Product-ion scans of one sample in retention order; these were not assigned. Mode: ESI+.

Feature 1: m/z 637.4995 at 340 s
vs 70-100%: 637.503
m 10-30%: 634.472; 635.483
w 0-10%: 184.878; 228.112; 275.132; 331.179; 359.267; 372.987; 391.360; 578.321; 600.383; 621.464; 635.419

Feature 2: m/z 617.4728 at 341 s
vs 70-100%: 615.459; 617.475
w 0-10%: 247.939; 268.983; 281.251; 299.260; 335.222; 337.237; 339.254; 340.258; 415.980; 475.999; 540.001; 614.445

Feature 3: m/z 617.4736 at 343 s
vs 70-100%: 617.474
s 30-70%: 615.460
w 0-10%: 267.946; 290.925; 331.952; 337.235; 338.243; 339.253; 393.973; 475.996; 477.989; 540.009; 558.023; 614.443

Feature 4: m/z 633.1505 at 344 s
vs 70-100%: 633.150
m 10-30%: 224.067
w 0-10%: 225.047; 225.072; 297.086; 300.075; 355.067; 357.067; 371.105; 373.102; 374.100; 575.337; 615.474; 631.446

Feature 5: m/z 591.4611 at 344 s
vs 70-100%: 591.458
s 30-70%: 559.470; 577.485
m 10-30%: 121.102; 279.231; 339.253; 340.258; 391.358; 435.349; 588.541; 589.441
w 0-10%: 139.112; 375.364; 403.368

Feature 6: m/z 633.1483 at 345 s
vs 70-100%: 633.153
s 30-70%: 631.455
m 10-30%: 297.079; 331.099; 332.106; 344.109; 357.070; 371.103; 373.099; 613.446; 615.458; 616.462; 630.233; 631.523

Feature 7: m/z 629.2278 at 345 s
vs 70-100%: 331.104
m 10-30%: 223.067; 299.142; 343.105; 344.110; 355.070; 371.100
w 0-10%: 281.054; 332.111; 333.112; 372.107; 616.466; 627.424; 627.464

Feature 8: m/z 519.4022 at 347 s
vs 70-100%: 239.163; 519.403
m 10-30%: 240.167; 303.232; 517.386
w 0-10%: 181.210; 237.152; 249.857; 304.233; 341.278; 377.268; 378.271; 387.328; 505.429

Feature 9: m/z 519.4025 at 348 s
vs 70-100%: 239.164; 519.405
m 10-30%: 240.165; 303.233
w 0-10%: 237.149; 237.179; 288.208; 304.235; 322.253; 363.178; 377.265; 431.977; 505.415; 517.388

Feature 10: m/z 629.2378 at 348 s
vs 70-100%: 331.105
s 30-70%: 629.232
m 10-30%: 332.105; 343.105
w 0-10%: 175.008; 241.081; 281.259; 300.065; 300.127; 344.104; 355.072; 372.102; 477.268; 593.423

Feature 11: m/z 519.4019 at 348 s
vs 70-100%: 519.404
s 30-70%: 239.163
m 10-30%: 303.231; 505.422
w 0-10%: 163.147; 173.119; 237.145; 238.152; 240.164; 291.236; 304.234; 467.395; 503.408; 517.388

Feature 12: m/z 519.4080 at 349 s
vs 70-100%: 239.163; 519.405
s 30-70%: 303.232
m 10-30%: 240.164; 391.353; 505.427; 517.388
w 0-10%: 253.214; 305.249; 403.048; 469.715; 503.415; 504.419; 517.454

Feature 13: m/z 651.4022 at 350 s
vs 70-100%: 651.407
s 30-70%: 371.172; 649.389
m 10-30%: 124.086; 279.223; 346.133; 351.152; 353.084; 373.173; 391.178; 391.199; 393.199; 405.384; 648.495

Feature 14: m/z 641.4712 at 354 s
vs 70-100%: 641.472
s 30-70%: 361.232; 639.458
m 10-30%: 362.238
w 0-10%: 162.906; 244.093; 316.850; 323.272; 361.165; 437.853; 449.218; 561.455; 580.229; 609.488

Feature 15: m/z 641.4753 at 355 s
vs 70-100%: 641.471
s 30-70%: 361.238; 639.457
m 10-30%: 359.214; 362.239
w 0-10%: 224.065; 256.830; 308.161; 331.179; 361.189; 398.197; 481.390; 556.854; 602.426

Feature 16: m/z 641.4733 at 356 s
vs 70-100%: 361.234; 641.478
s 30-70%: 639.458
m 10-30%: 359.220; 362.240
w 0-10%: 165.104; 238.907; 326.214; 327.072; 422.394; 446.713; 587.548; 608.424; 638.600

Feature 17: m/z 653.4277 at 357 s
vs 70-100%: 391.201
s 30-70%: 393.192; 653.427
m 10-30%: 371.176; 373.186; 375.186; 389.184; 392.203
w 0-10%: 185.015; 299.262; 317.270; 394.205; 621.444; 651.372

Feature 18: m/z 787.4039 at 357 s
vs 70-100%: 619.493
s 30-70%: 620.495
m 10-30%: 339.251; 617.477; 621.496
w 0-10%: 292.310; 615.456; 617.430; 618.472; 619.260; 619.972; 622.488; 641.457; 714.452

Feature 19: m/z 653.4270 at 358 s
vs 70-100%: 391.200
s 30-70%: 393.198; 653.426
m 10-30%: 371.170; 373.188; 392.206
w 0-10%: 173.012; 281.252; 299.259; 372.182; 374.188; 375.199; 394.200; 651.409

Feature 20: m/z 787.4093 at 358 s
vs 70-100%: 619.493; 620.494
m 10-30%: 339.254; 617.469; 621.495; 622.502
w 0-10%: 245.119; 279.236; 337.233; 340.259; 343.238; 618.479; 623.467; 722.411

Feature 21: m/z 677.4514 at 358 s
vs 70-100%: 641.474
s 30-70%: 361.235; 642.477
m 10-30%: 639.449
w 0-10%: 217.026; 299.138; 341.179; 353.192; 362.233; 639.500; 640.470; 642.418; 643.468; 675.406

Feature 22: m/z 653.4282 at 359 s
vs 70-100%: 391.202
s 30-70%: 373.189; 392.201; 393.197; 653.431
m 10-30%: 375.180; 389.185
w 0-10%: 185.009; 264.031; 281.249; 374.182; 388.204; 394.195; 621.452

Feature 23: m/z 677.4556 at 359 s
vs 70-100%: 641.469
m 10-30%: 361.237; 362.235; 639.455; 642.482
w 0-10%: 341.060; 359.227; 456.349; 549.218; 619.480; 640.467; 643.488; 674.527; 675.407

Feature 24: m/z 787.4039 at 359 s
vs 70-100%: 619.491
s 30-70%: 620.498
m 10-30%: 339.254; 621.503
w 0-10%: 140.105; 273.146; 297.218; 340.256; 557.277; 612.557; 617.478; 622.524; 725.980; 747.414

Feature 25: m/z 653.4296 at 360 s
vs 70-100%: 391.200
s 30-70%: 373.194; 653.430
m 10-30%: 392.207; 393.198; 394.199; 651.414
w 0-10%: 233.054; 299.261; 371.180; 374.189; 388.209; 389.181; 395.191

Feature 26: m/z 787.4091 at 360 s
vs 70-100%: 619.488
s 30-70%: 620.500
m 10-30%: 617.465; 621.499
w 0-10%: 162.907; 303.842; 339.245; 523.251; 535.039; 618.486; 622.500; 639.484; 641.472; 662.438

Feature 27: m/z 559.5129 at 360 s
vs 70-100%: 559.516
w 0-10%: 167.110; 188.138; 202.871; 203.188; 279.177; 404.744; 442.026; 463.394; 544.484; 545.483; 557.313; 557.417; 557.450

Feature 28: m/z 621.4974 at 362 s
vs 70-100%: 619.492
m 10-30%: 339.253
w 0-10%: 227.930; 267.944; 340.259; 415.974; 475.997; 477.994; 540.010; 541.007; 618.474; 621.501

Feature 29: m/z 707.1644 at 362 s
vs 70-100%: 707.167
w 0-10%: 80.949; 225.055; 356.070; 431.090; 432.107; 490.940; 565.307; 569.297; 619.498; 641.472; 644.406; 645.446; 687.293

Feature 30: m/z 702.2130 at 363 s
vs 70-100%: 223.068; 355.068; 371.101; 429.092; 663.448
s 30-70%: 356.074; 372.100; 445.125; 446.121
m 10-30%: 281.050; 299.064; 341.018; 447.114; 664.452

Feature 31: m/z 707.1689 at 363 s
vs 70-100%: 707.168
w 0-10%: 224.069; 299.082; 341.019; 342.018; 355.067; 356.072; 357.070; 371.100; 372.109; 375.093; 431.089; 446.123; 641.480

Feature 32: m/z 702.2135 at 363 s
vs 70-100%: 355.072; 356.072; 371.102
s 30-70%: 223.066; 281.052; 299.062; 372.113; 373.099; 430.088; 431.095; 445.117; 446.118; 663.452; 664.468

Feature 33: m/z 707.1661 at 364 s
vs 70-100%: 707.170
m 10-30%: 355.068
w 0-10%: 223.066; 269.006; 299.069; 301.066; 322.144; 356.067; 358.069; 371.100; 373.103; 518.215; 642.490; 675.415

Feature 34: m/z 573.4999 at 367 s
vs 70-100%: 573.499
s 30-70%: 559.457
m 10-30%: 190.905; 248.221; 299.261; 319.237; 324.817; 391.020; 419.385; 435.353; 523.453; 541.461; 571.378; 571.434

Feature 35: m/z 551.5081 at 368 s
vs 70-100%: 163.148; 207.865; 280.248; 296.259; 298.354; 343.333; 402.769; 455.427; 531.536; 534.487
s 30-70%: 314.291; 437.340; 516.433; 518.475

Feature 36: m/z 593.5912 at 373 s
vs 70-100%: 593.600
s 30-70%: 309.325; 310.311; 591.457
m 10-30%: 80.947; 165.131; 198.861; 245.233; 318.213; 327.345; 339.264; 460.753; 534.718; 590.429

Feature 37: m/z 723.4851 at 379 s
vs 70-100%: 685.436
m 10-30%: 663.453; 686.438
w 0-10%: 495.270; 496.265; 551.328; 552.327; 607.394; 664.456; 687.448

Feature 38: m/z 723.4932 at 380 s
vs 70-100%: 685.436
m 10-30%: 663.456; 686.440
w 0-10%: 495.263; 551.329; 552.331; 607.396; 664.457; 665.467; 685.636; 687.444

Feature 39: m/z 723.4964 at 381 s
vs 70-100%: 685.435
s 30-70%: 686.437
m 10-30%: 663.456
w 0-10%: 383.141; 384.145; 495.261; 551.333; 607.395; 608.404; 664.458; 665.467; 687.442

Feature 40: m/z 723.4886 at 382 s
vs 70-100%: 685.436
s 30-70%: 686.437
m 10-30%: 607.391; 663.454
w 0-10%: 439.201; 495.270; 496.269; 551.326; 608.406; 664.454; 665.478; 687.437; 703.457; 721.381

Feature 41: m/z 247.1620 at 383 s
vs 70-100%: 124.087
m 10-30%: 148.088
w 0-10%: 80.946; 115.961; 124.066; 125.093; 186.993; 191.029; 200.862; 206.131; 222.865

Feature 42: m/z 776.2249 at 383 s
vs 70-100%: 355.071; 359.031; 371.107
s 30-70%: 207.034; 223.066; 285.008; 341.025; 356.075; 357.068; 372.099; 429.083; 742.201
m 10-30%: 167.058; 299.064

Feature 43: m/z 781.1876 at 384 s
vs 70-100%: 781.187
m 10-30%: 373.101
w 0-10%: 149.044; 297.093; 300.062; 356.074; 357.067; 371.104; 372.102; 429.092; 430.089; 431.094; 447.129; 521.135

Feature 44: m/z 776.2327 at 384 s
vs 70-100%: 371.101
s 30-70%: 267.000; 299.063; 355.071; 372.104
m 10-30%: 223.070; 356.069; 359.027; 373.104; 429.088; 430.091; 445.118; 446.119; 776.230

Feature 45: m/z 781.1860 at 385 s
vs 70-100%: 781.187
w 0-10%: 124.085; 225.062; 299.063; 341.013; 355.066; 356.070; 357.073; 359.033; 360.038; 371.103; 372.100; 373.095; 447.126

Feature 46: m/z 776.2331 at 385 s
vs 70-100%: 371.105
s 30-70%: 223.066; 266.999; 299.063; 355.071; 356.071; 503.106
m 10-30%: 281.053; 282.055; 357.076; 359.028; 429.088; 430.102; 505.113

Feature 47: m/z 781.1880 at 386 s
vs 70-100%: 781.188
m 10-30%: 372.101
w 0-10%: 281.049; 299.065; 355.067; 356.069; 357.078; 358.059; 371.108; 373.098; 374.099; 431.100; 446.122; 778.532

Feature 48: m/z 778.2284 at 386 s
vs 70-100%: 355.073; 371.103
s 30-70%: 223.069; 299.060; 356.076; 373.095; 429.096
m 10-30%: 147.074; 225.042; 297.087; 359.028; 447.111; 519.147; 775.526

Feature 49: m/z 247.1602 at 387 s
vs 70-100%: 124.087
m 10-30%: 125.091
w 0-10%: 80.945; 188.110; 189.113; 206.140; 224.955; 230.147; 235.896; 237.900

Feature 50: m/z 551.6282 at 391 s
vs 70-100%: 551.630
m 10-30%: 80.950; 190.902; 221.164; 258.838; 282.281; 298.341; 371.906; 384.729; 388.224; 477.780; 493.221; 509.962; 517.509

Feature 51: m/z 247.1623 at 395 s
vs 70-100%: 124.087
m 10-30%: 165.112; 206.139
w 0-10%: 80.951; 90.974; 125.085; 148.086; 206.118; 212.879; 215.115; 229.234; 229.876

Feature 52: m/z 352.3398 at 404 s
vs 70-100%: 329.328
s 30-70%: 352.343
m 10-30%: 75.023; 101.077; 133.111; 145.104; 148.972; 158.964; 242.865; 245.234
w 0-10%: 77.030; 97.100; 293.210; 350.274

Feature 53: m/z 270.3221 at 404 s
vs 70-100%: 270.320
m 10-30%: 182.894; 190.003; 225.963
w 0-10%: 150.104; 231.007

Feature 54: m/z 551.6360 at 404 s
vs 70-100%: 551.630
m 10-30%: 80.946; 364.990
w 0-10%: 135.002; 137.093; 269.076; 282.290; 297.330; 318.685; 327.793; 328.753; 381.088; 517.322; 548.574

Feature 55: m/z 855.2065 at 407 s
vs 70-100%: 855.205
m 10-30%: 281.053; 355.072; 356.067; 360.034; 371.098; 372.108; 446.131
w 0-10%: 223.068; 299.067; 447.130; 503.097; 505.111; 597.110

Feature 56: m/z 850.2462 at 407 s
vs 70-100%: 355.072; 371.101
s 30-70%: 299.062; 356.069; 373.101
m 10-30%: 207.036; 216.923; 281.047; 341.021; 357.073; 372.101; 429.092; 430.094; 503.101

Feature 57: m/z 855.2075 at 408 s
vs 70-100%: 855.207
s 30-70%: 356.072
m 10-30%: 355.074; 371.103; 372.101; 373.099
w 0-10%: 167.057; 169.072; 266.998; 281.052; 283.054; 333.337; 446.120; 817.201

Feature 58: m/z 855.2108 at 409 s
vs 70-100%: 855.205
m 10-30%: 355.073; 373.109
w 0-10%: 267.000; 299.069; 300.063; 356.075; 357.067; 371.105; 372.102; 431.108; 445.118; 446.121; 447.101

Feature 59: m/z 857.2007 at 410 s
vs 70-100%: 855.210
s 30-70%: 857.197
w 0-10%: 132.002; 142.939; 182.876; 196.865; 315.204; 354.914; 425.080; 502.872; 607.280; 686.718; 705.130; 819.116

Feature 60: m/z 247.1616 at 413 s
vs 70-100%: 124.087
m 10-30%: 165.114; 189.114
w 0-10%: 117.962; 125.091; 134.986; 135.963; 136.978; 148.086; 154.175; 163.961; 178.061; 189.017; 245.129

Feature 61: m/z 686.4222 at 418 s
vs 70-100%: 135.004; 190.905; 216.926; 243.062
s 30-70%: 133.982; 156.990; 197.979; 200.862; 239.033; 306.182; 332.836; 419.001; 439.317; 525.671

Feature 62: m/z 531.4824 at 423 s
vs 70-100%: 531.486
m 10-30%: 80.948; 190.906; 198.864; 206.892
w 0-10%: 111.087; 140.069; 157.001; 174.017; 182.969; 221.125; 256.929; 265.144; 284.018

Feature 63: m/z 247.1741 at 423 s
vs 70-100%: 124.087
m 10-30%: 80.948; 247.172
w 0-10%: 107.971; 125.086; 134.019; 136.967; 145.967; 165.118; 189.114; 206.142

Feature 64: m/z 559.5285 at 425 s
vs 70-100%: 82.946; 125.983; 173.159; 323.943; 557.433
s 30-70%: 104.922; 132.984; 172.976; 221.108; 249.910; 272.862; 278.800; 403.766; 557.398

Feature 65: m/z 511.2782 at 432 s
vs 70-100%: 142.939
m 10-30%: 80.947; 160.037; 206.893; 207.104; 216.928; 248.874; 256.818; 260.821; 282.285; 383.174; 509.245; 509.509
w 0-10%: 82.943

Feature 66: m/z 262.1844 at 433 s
vs 70-100%: 262.184
m 10-30%: 90.971; 128.063
w 0-10%: 80.947; 135.002; 203.042

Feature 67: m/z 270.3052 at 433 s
vs 70-100%: 135.001
s 30-70%: 254.148

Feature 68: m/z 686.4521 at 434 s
vs 70-100%: 80.946; 228.916; 243.944; 245.871; 284.905; 356.069; 500.973; 535.242; 563.296; 683.975
s 30-70%: 288.200; 341.014; 392.788; 428.937

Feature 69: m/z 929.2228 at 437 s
vs 70-100%: 929.228
m 10-30%: 204.070; 233.915; 299.065; 355.075; 356.075; 371.055; 373.096; 445.114; 506.091; 552.999; 590.026; 590.823; 696.135

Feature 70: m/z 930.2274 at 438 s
vs 70-100%: 930.231
m 10-30%: 283.042; 287.959; 355.063; 357.066; 430.093; 446.113; 448.107; 576.992; 586.784; 705.939; 729.861; 759.961; 866.703

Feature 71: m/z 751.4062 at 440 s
vs 70-100%: 709.378
s 30-70%: 710.385; 711.371
m 10-30%: 173.138; 315.065; 330.912; 392.816; 475.873; 508.823; 526.254; 693.349; 693.388; 695.350; 712.370

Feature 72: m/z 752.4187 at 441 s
vs 70-100%: 709.381
s 30-70%: 710.385; 711.385
m 10-30%: 693.342; 712.391; 713.379
w 0-10%: 200.960; 219.093; 241.049; 301.229; 348.832; 400.833; 472.148; 750.207

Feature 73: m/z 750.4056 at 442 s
vs 70-100%: 709.380
m 10-30%: 693.337; 710.382; 711.381; 712.389
w 0-10%: 219.097; 226.950; 368.992; 399.027; 438.870; 507.187; 584.745; 707.338; 713.429

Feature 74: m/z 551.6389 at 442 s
vs 70-100%: 142.938; 298.350
s 30-70%: 216.924
m 10-30%: 86.896; 218.917; 242.854; 255.231; 259.242; 290.961; 299.126; 353.155; 356.848; 511.284; 530.315

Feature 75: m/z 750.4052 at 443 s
vs 70-100%: 709.378
s 30-70%: 710.381; 711.376
m 10-30%: 216.928; 505.197; 693.349; 695.346; 712.391
w 0-10%: 208.893; 212.928; 315.060; 429.730; 680.776; 709.316

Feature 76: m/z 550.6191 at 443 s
vs 70-100%: 550.627
s 30-70%: 142.939
m 10-30%: 298.350
w 0-10%: 107.965; 158.966; 198.866; 208.891; 224.030; 301.804; 313.867; 349.870; 430.843; 484.719; 508.220

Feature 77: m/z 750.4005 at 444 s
vs 70-100%: 709.379
s 30-70%: 710.385; 711.381
m 10-30%: 693.335; 712.387
w 0-10%: 167.087; 216.926; 226.960; 332.145; 471.149; 633.147; 637.286; 653.329; 695.359

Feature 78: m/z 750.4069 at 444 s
vs 70-100%: 709.377
s 30-70%: 710.379; 711.377
m 10-30%: 696.359; 712.377
w 0-10%: 487.181; 631.420; 653.317; 693.340; 694.344; 695.352; 695.393; 709.281; 713.398

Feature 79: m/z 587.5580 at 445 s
vs 70-100%: 585.442
s 30-70%: 135.002; 203.908; 227.115; 260.957; 266.838; 270.842; 291.966; 297.855; 299.143; 357.144; 396.806; 483.279; 516.777

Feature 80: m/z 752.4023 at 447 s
vs 70-100%: 709.382
s 30-70%: 710.376; 711.386
m 10-30%: 216.924; 219.093; 693.351; 694.351; 712.384
w 0-10%: 218.923; 226.950; 352.907; 387.207; 441.300; 695.352

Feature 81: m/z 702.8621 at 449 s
vs 70-100%: 226.952
s 30-70%: 430.910
m 10-30%: 158.965; 362.929; 430.732; 566.890
w 0-10%: 90.976; 295.940; 320.868; 471.301; 498.831; 498.924; 639.374; 677.103

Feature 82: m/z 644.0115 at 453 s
vs 70-100%: 644.006
m 10-30%: 144.928; 248.900; 267.969; 269.094; 290.917; 501.680; 541.112; 548.098
w 0-10%: 258.928; 289.134; 386.691; 521.709; 589.810

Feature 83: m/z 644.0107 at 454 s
vs 70-100%: 644.016
m 10-30%: 256.773; 317.783; 353.960; 356.896; 395.196; 451.283; 496.225; 510.909; 586.209; 618.105
w 0-10%: 124.045; 469.813; 608.224

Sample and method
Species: Homo sapiens
Mass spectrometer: maXis
Preparation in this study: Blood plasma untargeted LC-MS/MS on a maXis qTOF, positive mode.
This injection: treatment: probe drugs (omeprazole, dextromethorphan, caffeine, midazolam); time: 120 min after dosing; method: LC-MS/MS positive mode maXis; material: blood plasma; clinical group: after antibiotics
Project: INN - Drug Metabolism Blood
Keywords: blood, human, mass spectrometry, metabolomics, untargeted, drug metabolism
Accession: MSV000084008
